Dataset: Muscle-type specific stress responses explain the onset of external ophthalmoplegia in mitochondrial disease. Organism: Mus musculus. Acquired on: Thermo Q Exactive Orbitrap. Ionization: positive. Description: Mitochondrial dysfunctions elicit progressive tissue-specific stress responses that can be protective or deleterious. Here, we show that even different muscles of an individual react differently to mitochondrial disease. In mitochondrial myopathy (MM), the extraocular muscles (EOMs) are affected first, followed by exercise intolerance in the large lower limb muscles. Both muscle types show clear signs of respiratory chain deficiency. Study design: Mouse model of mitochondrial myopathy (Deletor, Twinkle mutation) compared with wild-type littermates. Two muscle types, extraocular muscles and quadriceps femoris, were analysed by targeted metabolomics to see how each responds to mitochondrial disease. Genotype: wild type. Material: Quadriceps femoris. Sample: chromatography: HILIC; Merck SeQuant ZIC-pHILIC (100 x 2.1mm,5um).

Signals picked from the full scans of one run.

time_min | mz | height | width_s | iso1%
6.63 | 84.081 | 4.6e5 | 30 | -
6.63 | 167.031 | 4.4e5 | 17 | -
6.64 | 145.050 | 1.8e6 | 19 | -
6.64 | 205.116 | 1.5e6 | 20 | -
6.64 | 60.081 | 1.3e6 | 21 | -
6.64 | 234.918 | 6.1e5 | 9 | -
6.64 | 328.160 | 5.4e5 | 10 | -
6.66 | 195.123 | 3.4e5 | 37 | -
6.68 | 251.185 | 7.6e5 | 71 | -
6.70 | 168.946 | 1.3e6 | 24 | -
6.70 | 184.920 | 1.2e6 | 13 | -
6.70 | 204.147 | 1.0e6 | 6 | -
6.70 | 204.207 | 7.7e5 | 14 | -
6.70 | 203.891 | 6.0e5 | 16 | -
6.72 | 141.066 | 6.6e5 | 10 | -
6.72 | 136.097 | 6.4e5 | 13 | -
6.72 | 122.945 | 6.3e5 | 9 | -
6.72 | 200.894 | 4.9e5 | 17 | -
6.72 | 88.076 | 3.5e5 | 12 | -
6.74 | 118.080 | 8.2e5 | 9 | -
6.74 | 204.153 | 7.5e5 | 6 | -
6.74 | 60.045 | 3.3e5 | 9 | -
6.76 | 199.069 | 2.6e6 | 10 | -
6.76 | 82.053 | 2.3e6 | 83 | -
6.76 | 84.044 | 1.1e6 | 10 | -
6.76 | 186.113 | 8.5e5 | 15 | -
6.78 | 215.043 | 1.2e6 | 10 | -
6.78 | 321.202 | 8.8e5 | 15 | -
6.78 | 167.043 | 5.7e5 | 9 | -
6.78 | 162.900 | 3.3e5 | 21 | -
6.80 | 145.061 | 2.4e6 | 10 | -
6.80 | 189.087 | 9.0e5 | 12 | -
6.82 | 118.081 | 2.4e6 | 8 | -
6.82 | 299.171 | 9.9e5 | 15 | -
6.82 | 276.155 | 6.4e5 | 8 | -
6.82 | 146.925 | 5.3e5 | 23 | -
6.84 | 118.121 | 1.2e6 | 10 | -
6.84 | 308.182 | 6.4e5 | 8 | -
6.84 | 69.070 | 3.4e5 | 10 | -
6.84 | 211.069 | 2.1e5 | 7 | -
6.86 | 118.051 | 1.3e6 | 8 | -
6.86 | 134.106 | 4.5e5 | 16 | -
6.86 | 244.152 | 4.1e5 | 10 | -
6.86 | 80.954 | 3.2e5 | 20 | -
6.86 | 79.990 | 2.4e5 | 14 | -
6.88 | 176.066 | 5.4e5 | 10 | -
6.88 | 202.119 | 5.4e5 | 20 | -
6.88 | 229.143 | 4.6e5 | 10 | -
6.88 | 246.033 | 2.8e5 | 8 | -
6.90 | 184.064 | 1.8e6 | 16 | -
6.90 | 180.061 | 1.3e6 | 8 | -
6.90 | 216.058 | 1.1e6 | 16 | -
6.90 | 191.150 | 6.8e5 | 14 | -
6.90 | 196.035 | 5.8e5 | 9 | -
6.90 | 162.076 | 2.8e5 | 13 | -
6.92 | 156.042 | 2.5e6 | 12 | -
6.92 | 112.051 | 7.9e5 | 14 | -
6.92 | 232.032 | 5.5e5 | 14 | -
6.92 | 273.121 | 5.1e5 | 9 | -
6.92 | 222.020 | 5.0e5 | 14 | -
6.92 | 176.139 | 3.5e5 | 8 | -
6.92 | 173.129 | 2.6e5 | 10 | -
6.93 | 257.147 | 1.8e6 | 9 | -
6.93 | 242.158 | 5.8e5 | 26 | -
6.93 | 170.970 | 3.8e5 | 9 | -
6.95 | 118.053 | 1.2e6 | 12 | -
6.95 | 309.227 | 4.1e5 | 33 | -
6.95 | 288.192 | 3.4e5 | 8 | -
6.95 | 186.944 | 2.9e5 | 9 | -
6.97 | 118.052 | 1.7e6 | 10 | -
6.97 | 118.093 | 1.3e6 | 15 | -
6.97 | 291.264 | 3.9e5 | 14 | -
6.97 | 222.149 | 3.1e5 | 17 | -
6.99 | 273.048 | 7.4e5 | 14 | -
6.99 | 202.992 | 3.8e5 | 10 | -
6.99 | 218.966 | 3.8e5 | 5 | -
6.99 | 102.128 | 3.2e5 | 16 | -
6.99 | 163.133 | 2.9e5 | 23 | -
6.99 | 397.034 | 2.3e5 | 5 | -
6.99 | 234.015 | 2.2e5 | 5 | -
7.01 | 400.183 | 1.5e6 | 12 | 20
7.01 | 137.039 | 7.1e5 | 6 | -
7.01 | 166.107 | 3.8e5 | 13 | -
7.01 | 365.228 | 3.4e5 | 12 | -
7.01 | 74.060 | 2.9e5 | 31 | -
7.01 | 176.875 | 2.6e5 | 13 | -
7.01 | 326.254 | 2.4e5 | 19 | -
7.03 | 72.081 | 1.8e6 | 13 | -
7.03 | 159.027 | 7.1e5 | 6 | -
7.03 | 386.167 | 5.5e5 | 9 | -
7.03 | 118.098 | 5.4e5 | 15 | -
7.03 | 181.010 | 4.9e5 | 20 | -
7.03 | 382.147 | 3.7e5 | 22 | -
7.05 | 137.040 | 1.5e6 | 14 | -
7.05 | 194.022 | 5.7e5 | 10 | -
7.05 | 408.149 | 5.3e5 | 12 | -
7.05 | 151.056 | 5.1e5 | 17 | -
7.05 | 333.100 | 3.6e5 | 16 | -
7.05 | 56.013 | 2.3e5 | 21 | -
7.07 | 165.095 | 1.0e6 | 22 | -
7.07 | 150.052 | 7.7e5 | 9 | -
7.07 | 137.053 | 7.6e5 | 17 | -
7.07 | 61.011 | 6.2e5 | 8 | -
7.07 | 88.076 | 3.4e5 | 62 | -
7.07 | 270.131 | 2.8e5 | 13 | -
7.07 | 335.034 | 2.4e5 | 19 | -
7.07 | 73.028 | 1.8e5 | 16 | -
7.09 | 186.074 | 6.8e5 | 23 | -
7.09 | 150.064 | 6.3e5 | 8 | -
7.09 | 480.175 | 3.5e5 | 14 | -
7.09 | 269.205 | 2.0e5 | 12 | -
7.09 | 63.901 | 1.6e5 | 7 | -
7.11 | 137.003 | 5.1e5 | 14 | -
7.11 | 248.167 | 4.7e5 | 17 | -
7.11 | 202.048 | 2.6e5 | 20 | -
7.11 | 59.684 | 2.5e5 | 10 | -
7.11 | 268.970 | 2.4e5 | 13 | -
7.11 | 150.009 | 2.1e5 | 9 | -
7.13 | 332.096 | 2.1e6 | 20 | -
7.13 | 270.085 | 1.6e6 | 14 | -
7.13 | 151.058 | 7.8e5 | 10 | -
7.13 | 178.072 | 3.5e5 | 16 | -
7.13 | 57.034 | 2.4e5 | 9 | -
7.15 | 85.028 | 8.3e5 | 12 | -
7.15 | 171.149 | 7.9e5 | 110 | -
7.15 | 352.992 | 7.8e5 | 26 | -
7.15 | 249.147 | 7.1e5 | 19 | -
7.15 | 119.035 | 6.9e5 | 17 | -
7.15 | 56.050 | 6.9e5 | 16 | -
7.15 | 581.132 | 6.1e5 | 14 | -
7.15 | 87.026 | 5.3e5 | 8 | -
7.15 | 59.684 | 4.7e5 | 9 | -
7.15 | 354.989 | 4.0e5 | 15 | -
7.15 | 375.052 | 3.9e5 | 19 | -
7.15 | 62.036 | 3.3e5 | 15 | -
7.15 | 491.253 | 3.2e5 | 12 | -
7.15 | 361.146 | 3.1e5 | 13 | -
7.15 | 249.988 | 2.7e5 | 15 | -
7.15 | 67.271 | 2.3e5 | 13 | -
7.15 | 95.060 | 2.2e5 | 47 | -
7.15 | 67.029 | 2.0e5 | 13 | -
7.15 | 221.113 | 1.8e5 | 13 | -
7.17 | 372.151 | 7.9e5 | 20 | -
7.17 | 597.106 | 6.0e5 | 13 | -
7.17 | 196.984 | 4.6e5 | 20 | -
7.17 | 413.008 | 4.2e5 | 24 | -
7.17 | 292.067 | 3.9e5 | 19 | -
7.17 | 86.060 | 3.7e5 | 34 | -
7.17 | 203.032 | 3.3e5 | 15 | -
7.17 | 131.090 | 3.3e5 | 12 | -
7.17 | 222.125 | 3.2e5 | 14 | -
7.17 | 165.076 | 2.6e5 | 12 | -
7.19 | 137.042 | 2.1e6 | 12 | -
7.19 | 314.146 | 9.5e5 | 17 | -
7.19 | 182.102 | 7.3e5 | 15 | -
7.19 | 136.022 | 4.6e5 | 44 | -
7.19 | 201.087 | 4.5e5 | 8 | -
7.19 | 137.090 | 4.1e5 | 12 | -
7.19 | 326.160 | 4.0e5 | 14 | -
7.19 | 351.008 | 3.7e5 | 21 | -
7.19 | 354.078 | 3.6e5 | 20 | -
7.19 | 327.141 | 3.5e5 | 12 | -
7.19 | 106.972 | 2.3e5 | 28 | -
7.19 | 162.112 | 2.1e5 | 13 | -
7.19 | 329.005 | 1.8e5 | 40 | -
7.19 | 360.107 | 1.8e5 | 9 | -
7.21 | 391.026 | 9.2e5 | 21 | -
7.21 | 212.105 | 8.2e5 | 13 | -
7.21 | 137.004 | 5.6e5 | 8 | -
7.21 | 148.043 | 3.7e5 | 20 | -
7.21 | 307.026 | 3.7e5 | 15 | -
7.21 | 195.088 | 3.5e5 | 7 | -
7.23 | 213.123 | 1.6e6 | 43 | 14
7.23 | 398.167 | 4.1e5 | 12 | -
7.23 | 175.071 | 3.5e5 | 14 | -
7.23 | 270.145 | 2.7e5 | 19 | -
7.23 | 70.065 | 2.6e5 | 42 | -
7.23 | 326.254 | 2.4e5 | 38 | -
7.24 | 176.128 | 8.6e5 | 13 | -
7.24 | 283.138 | 4.5e5 | 12 | -
7.24 | 85.028 | 4.3e5 | 5 | -
7.24 | 218.114 | 2.5e5 | 15 | -
7.24 | 129.066 | 2.2e5 | 7 | -
7.26 | 74.071 | 1.4e6 | 15 | -
7.26 | 119.016 | 4.4e5 | 10 | -
7.26 | 407.000 | 4.4e5 | 17 | -
7.26 | 187.037 | 4.0e5 | 12 | -
7.26 | 428.982 | 3.6e5 | 22 | -
7.26 | 218.965 | 3.0e5 | 13 | -
7.26 | 518.132 | 2.8e5 | 16 | -
7.26 | 212.958 | 2.6e5 | 19 | -
7.26 | 158.118 | 2.5e5 | 13 | -
7.26 | 193.134 | 1.8e5 | 27 | -
7.26 | 234.940 | 1.5e5 | 9 | -
7.28 | 194.085 | 2.3e6 | 42 | -
7.28 | 227.114 | 1.9e6 | 30 | 11
7.28 | 128.954 | 1.1e6 | 20 | -
7.28 | 345.000 | 7.9e5 | 22 | -
7.28 | 299.112 | 6.7e5 | 13 | -
7.28 | 201.123 | 6.4e5 | 14 | -
7.28 | 140.107 | 2.6e5 | 6 | -
7.28 | 366.982 | 2.2e5 | 7 | -
7.28 | 214.099 | 2.1e5 | 10 | -
7.28 | 162.076 | 1.9e5 | 24 | -
7.28 | 444.956 | 1.8e5 | 9 | -
7.28 | 134.081 | 1.7e5 | 9 | -
7.28 | 191.111 | 1.7e5 | 24 | -
7.28 | 196.080 | 1.5e5 | 7 | -
7.28 | 132.066 | 1.5e5 | 10 | -
7.30 | 310.176 | 3.9e5 | 20 | -
7.32 | 234.077 | 1.7e6 | 35 | -
7.34 | 306.264 | 1.4e5 | 5 | -
7.36 | 132.077 | 4.0e5 | 71 | -
7.36 | 184.920 | 3.2e5 | 29 | -
7.36 | 174.149 | 3.1e5 | 17 | -
7.36 | 473.178 | 3.1e5 | 9 | -
7.36 | 128.071 | 3.1e5 | 12 | -
7.36 | 173.042 | 3.0e5 | 13 | -
7.36 | 381.085 | 1.4e5 | 12 | -
7.38 | 146.081 | 1.0e6 | 15 | 10
7.38 | 59.061 | 8.8e5 | 19 | -
7.38 | 79.990 | 5.7e5 | 12 | -
7.38 | 146.926 | 4.0e5 | 26 | -
7.38 | 89.071 | 1.9e5 | 9 | -
7.38 | 111.055 | 1.8e5 | 20 | -
7.38 | 189.016 | 1.7e5 | 17 | -
7.38 | 131.118 | 1.5e5 | 22 | -
7.38 | 212.085 | 1.4e5 | 29 | -
7.40 | 155.054 | 3.2e5 | 7 | -
7.42 | 246.134 | 2.1e5 | 16 | -
7.42 | 175.002 | 1.5e5 | 23 | -
7.44 | 114.066 | 2.3e6 | 10 | -
7.44 | 64.016 | 1.9e6 | 6 | -
7.44 | 228.098 | 1.4e6 | 14 | 10
7.44 | 239.139 | 1.3e6 | 77 | -
7.44 | 146.060 | 1.2e6 | 7 | -
7.44 | 171.028 | 8.9e5 | 13 | -
7.44 | 249.061 | 4.4e5 | 14 | 23
7.44 | 133.072 | 3.0e5 | 10 | -
7.44 | 124.059 | 2.1e5 | 21 | -
7.44 | 202.892 | 1.4e5 | 20 | -
7.46 | 138.066 | 3.6e5 | 12 | -
7.46 | 206.095 | 1.9e5 | 13 | -
7.46 | 298.097 | 1.6e5 | 14 | -
7.48 | 159.092 | 1.1e6 | 13 | -
7.48 | 302.991 | 6.9e5 | 14 | -
7.48 | 132.081 | 5.4e5 | 13 | -
7.48 | 147.077 | 3.2e5 | 12 | -
7.48 | 118.065 | 2.8e5 | 14 | -
7.48 | 143.073 | 2.3e5 | 10 | -
7.48 | 298.151 | 2.0e5 | 15 | -
7.48 | 282.012 | 1.6e5 | 13 | -
7.48 | 201.027 | 1.6e5 | 13 | -
7.48 | 244.056 | 1.4e5 | 12 | -
7.50 | 265.035 | 1.2e6 | 15 | 17
7.50 | 86.909 | 3.1e5 | 13 | -
7.50 | 160.076 | 2.4e5 | 13 | -
7.50 | 416.185 | 2.3e5 | 12 | -
7.50 | 130.065 | 1.6e5 | 17 | -
7.50 | 244.129 | 1.4e5 | 16 | -
7.52 | 58.065 | 2.1e6 | 5 | -
7.52 | 287.017 | 3.4e5 | 13 | -
7.52 | 126.055 | 1.6e5 | 14 | -
7.52 | 174.113 | 1.4e5 | 27 | -
7.54 | 287.135 | 2.0e6 | 15 | 17
7.54 | 144.081 | 1.4e6 | 13 | 9
7.54 | 281.009 | 1.4e6 | 15 | -
7.54 | 243.053 | 1.0e6 | 14 | -
7.54 | 223.034 | 1.0e6 | 12 | -
7.54 | 170.060 | 9.6e5 | 15 | -
7.54 | 182.048 | 4.9e5 | 13 | -
7.54 | 138.062 | 4.4e5 | 12 | -
7.54 | 176.011 | 3.1e5 | 14 | -
7.54 | 222.054 | 2.5e5 | 12 | -
7.54 | 229.170 | 2.5e5 | 58 | -
7.54 | 205.087 | 2.2e5 | 9 | -
7.54 | 283.007 | 2.0e5 | 15 | -
7.54 | 117.102 | 2.0e5 | 24 | -
7.54 | 405.142 | 1.9e5 | 6 | -
7.54 | 245.016 | 1.8e5 | 14 | -
7.54 | 56.013 | 1.7e5 | 76 | -
7.54 | 213.094 | 1.7e5 | 10 | -
7.54 | 142.065 | 1.6e5 | 17 | -
7.54 | 163.071 | 1.5e5 | 12 | -
7.54 | 188.062 | 1.4e5 | 14 | -
7.54 | 229.248 | 1.4e5 | 19 | -
7.56 | 318.965 | 3.5e5 | 15 | -
7.56 | 146.980 | 2.3e5 | 14 | -
7.56 | 314.920 | 1.3e5 | 13 | -
7.57 | 64.016 | 1.7e6 | 19 | -
7.57 | 122.946 | 4.8e5 | 45 | -
7.57 | 80.954 | 4.2e5 | 37 | -
7.57 | 144.982 | 3.9e5 | 76 | -
7.57 | 261.145 | 2.8e5 | 10 | -
7.57 | 336.159 | 2.6e5 | 34 | -
7.57 | 112.087 | 2.6e5 | 56 | -
7.57 | 298.946 | 2.0e5 | 12 | -
7.57 | 218.079 | 1.6e5 | 13 | -
7.57 | 138.013 | 1.4e5 | 9 | -
7.57 | 125.071 | 1.4e5 | 24 | -
7.59 | 134.118 | 1.8e6 | 34 | 8
7.59 | 260.990 | 8.1e5 | 10 | -
7.59 | 140.143 | 7.6e5 | 27 | 10
7.59 | 257.124 | 6.3e5 | 16 | -
7.59 | 229.164 | 5.4e5 | 26 | -
7.59 | 166.086 | 4.1e5 | 18 | -
7.59 | 163.133 | 2.9e5 | 93 | -
7.59 | 266.866 | 2.4e5 | 28 | -
7.59 | 384.214 | 1.5e5 | 34 | -
7.59 | 286.182 | 1.3e5 | 14 | -
7.59 | 384.188 | 1.3e5 | 14 | -
7.61 | 224.128 | 2.6e6 | 41 | -
7.61 | 262.069 | 2.3e6 | 20 | -
7.61 | 190.107 | 1.4e6 | 44 | -
7.61 | 239.008 | 1.3e6 | 13 | -
7.61 | 202.180 | 1.1e6 | 38 | -
7.61 | 200.894 | 1.0e6 | 32 | -
7.61 | 276.964 | 9.4e5 | 11 | -
7.61 | 286.115 | 7.2e5 | 21 | -
7.61 | 230.152 | 6.6e5 | 64 | -
7.61 | 205.118 | 6.2e5 | 12 | -
7.61 | 246.095 | 5.9e5 | 12 | -
7.61 | 229.167 | 5.7e5 | 56 | -
7.61 | 229.145 | 5.1e5 | 18 | -
7.61 | 292.175 | 4.3e5 | 13 | -
7.61 | 158.154 | 3.7e5 | 40 | -
7.61 | 255.145 | 3.4e5 | 18 | -
7.61 | 217.107 | 3.2e5 | 23 | -
7.61 | 194.048 | 2.9e5 | 14 | -
7.61 | 178.085 | 2.3e5 | 11 | -
7.61 | 192.175 | 2.3e5 | 16 | -
7.61 | 245.161 | 2.3e5 | 9 | -
7.61 | 70.065 | 2.1e5 | 32 | -
7.61 | 182.102 | 2.0e5 | 7 | -
7.61 | 209.154 | 2.0e5 | 18 | -
7.61 | 229.063 | 1.7e5 | 28 | -
7.61 | 223.108 | 1.6e5 | 13 | -
7.61 | 236.149 | 1.5e5 | 12 | -
7.61 | 208.133 | 1.5e5 | 14 | -
7.61 | 207.105 | 1.4e5 | 7 | -
7.61 | 206.850 | 1.3e5 | 23 | -
7.61 | 228.232 | 1.3e5 | 25 | -
7.63 | 180.079 | 1.7e5 | 11 | -
7.63 | 264.067 | 1.5e5 | 21 | -
7.65 | 258.108 | 1.6e5 | 18 | -
7.67 | 61.040 | 2.1e6 | 7 | -
7.67 | 282.840 | 5.2e5 | 35 | -
7.67 | 180.087 | 2.0e5 | 16 | -
7.67 | 344.840 | 1.3e5 | 33 | -
7.69 | 339.213 | 1.6e5 | 12 | -
7.71 | 99.080 | 1.9e6 | 12 | 8
7.71 | 220.118 | 5.8e5 | 15 | -
7.73 | 96.928 | 1.7e6 | 14 | -
7.73 | 338.806 | 1.8e5 | 26 | -
7.73 | 300.025 | 1.6e5 | 16 | -
7.75 | 114.066 | 2.7e6 | 11 | -
7.77 | 284.134 | 7.7e5 | 13 | 14
7.77 | 176.103 | 2.0e5 | 13 | -
7.77 | 295.129 | 1.8e5 | 16 | -
7.79 | 188.092 | 2.8e5 | 22 | -
7.79 | 86.060 | 2.0e5 | 11 | -
7.79 | 305.063 | 1.9e5 | 12 | -
7.79 | 263.072 | 1.8e5 | 19 | -
7.79 | 175.071 | 1.6e5 | 15 | -
7.81 | 99.080 | 1.6e6 | 9 | -
7.81 | 229.145 | 4.7e5 | 9 | -
7.81 | 129.102 | 1.8e5 | 12 | -
7.83 | 359.192 | 2.0e5 | 9 | -
7.85 | 173.092 | 2.3e6 | 14 | 9
7.85 | 250.934 | 7.7e5 | 13 | -
7.85 | 212.978 | 6.5e5 | 11 | -
7.85 | 190.997 | 5.6e5 | 13 | -
7.85 | 266.075 | 4.9e5 | 12 | -
7.85 | 188.128 | 4.3e5 | 12 | -
7.85 | 304.031 | 3.7e5 | 9 | -
7.85 | 204.134 | 3.7e5 | 12 | -
7.85 | 222.149 | 2.4e5 | 12 | -
7.85 | 130.050 | 1.6e5 | 25 | -
7.85 | 249.127 | 1.4e5 | 12 | -
7.87 | 266.908 | 2.2e6 | 12 | 7
7.87 | 228.953 | 1.5e6 | 12 | 6
7.87 | 487.178 | 6.9e5 | 9 | 24
7.87 | 178.107 | 6.7e5 | 12 | -
7.87 | 153.041 | 5.4e5 | 12 | -
7.87 | 394.164 | 2.7e5 | 12 | -
7.87 | 265.138 | 2.4e5 | 15 | -
7.87 | 215.043 | 1.5e5 | 13 | -
7.89 | 320.005 | 1.0e6 | 13 | 8
7.89 | 81.045 | 9.9e5 | 59 | -
7.89 | 367.143 | 9.0e5 | 14 | 22
7.89 | 300.192 | 3.7e5 | 25 | -
7.89 | 155.010 | 3.7e5 | 12 | -
7.89 | 138.066 | 3.6e5 | 42 | -
7.89 | 69.045 | 3.6e5 | 69 | -
7.89 | 189.123 | 2.9e5 | 14 | -
7.89 | 230.922 | 2.5e5 | 13 | -
7.89 | 246.079 | 2.1e5 | 12 | -
7.89 | 384.295 | 1.6e5 | 61 | -
7.89 | 139.073 | 1.3e5 | 18 | -
7.91 | 61.040 | 2.2e6 | 16 | -
